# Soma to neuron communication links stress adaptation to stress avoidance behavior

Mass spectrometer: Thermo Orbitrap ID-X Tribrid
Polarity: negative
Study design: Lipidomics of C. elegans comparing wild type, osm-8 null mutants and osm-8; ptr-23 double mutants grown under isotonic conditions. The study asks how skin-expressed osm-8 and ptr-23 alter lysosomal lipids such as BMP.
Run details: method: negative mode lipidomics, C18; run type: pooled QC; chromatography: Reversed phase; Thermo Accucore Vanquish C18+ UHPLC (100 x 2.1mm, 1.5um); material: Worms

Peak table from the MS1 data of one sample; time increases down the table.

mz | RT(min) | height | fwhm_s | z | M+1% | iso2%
757.0257 | 26.36 | 2.6e5 | 7 | - | - | -
398.9816 | 26.36 | 2.2e5 | 6 | - | - | -
316.9787 | 26.36 | 1.7e5 | 6 | - | - | -
480.9847 | 26.36 | 1.7e5 | 6 | - | - | -
839.0286 | 26.36 | 1.5e5 | 5 | - | - | -
299.0060 | 26.36 | 1.3e5 | 7 | - | - | -
407.1919 | 26.36 | 1.2e5 | 8 | - | - | -
562.9878 | 26.36 | 1.1e5 | 6 | - | - | -
403.0208 | 26.36 | 9.6e4 | 7 | - | - | -
485.0029 | 26.36 | 9.2e4 | 6 | - | - | -
350.1605 | 26.36 | 8.8e4 | 9 | 1 | 32 | -
567.0060 | 26.36 | 8.8e4 | 6 | - | - | -
402.9997 | 26.36 | 8.8e4 | 6 | - | - | -
321.0178 | 26.36 | 8.1e4 | 7 | - | - | -
381.0089 | 26.36 | 7.5e4 | 7 | - | - | -
482.9793 | 26.36 | 7.3e4 | 6 | - | - | -
473.2389 | 26.36 | 7.1e4 | 8 | - | - | -
485.0238 | 26.36 | 7.1e4 | 8 | - | - | -
465.2339 | 26.36 | 6.9e4 | 8 | - | - | -
400.9767 | 26.36 | 6.8e4 | 7 | - | - | -
475.2545 | 26.36 | 6.7e4 | 7 | - | - | -
449.2389 | 26.36 | 6.6e4 | 6 | - | - | -
481.2287 | 26.36 | 6.5e4 | 6 | - | - | -
644.9910 | 26.36 | 6.4e4 | 6 | 1 | 54 | -
649.0095 | 26.36 | 6.3e4 | 4 | - | - | -
433.2440 | 26.36 | 6.2e4 | 8 | - | - | -
395.1919 | 26.36 | 6.2e4 | 9 | - | - | -
519.2807 | 26.36 | 6.2e4 | 7 | - | - | -
567.0271 | 26.36 | 6.0e4 | 7 | - | - | -
318.9742 | 26.36 | 5.6e4 | 7 | - | - | -
505.2652 | 26.36 | 5.5e4 | 8 | - | - | -
297.0953 | 26.36 | 5.4e4 | 8 | - | - | -
477.2701 | 26.36 | 5.2e4 | 10 | - | - | -
453.2338 | 26.36 | 5.1e4 | 7 | - | - | -
521.2602 | 26.36 | 5.0e4 | 9 | - | - | -
489.2702 | 26.36 | 5.0e4 | 9 | - | - | -
564.9831 | 26.36 | 4.9e4 | 5 | - | - | -
493.2652 | 26.36 | 4.9e4 | 8 | - | - | -
459.2597 | 26.36 | 4.8e4 | 9 | - | - | -
608.9925 | 26.36 | 4.6e4 | 6 | - | - | -
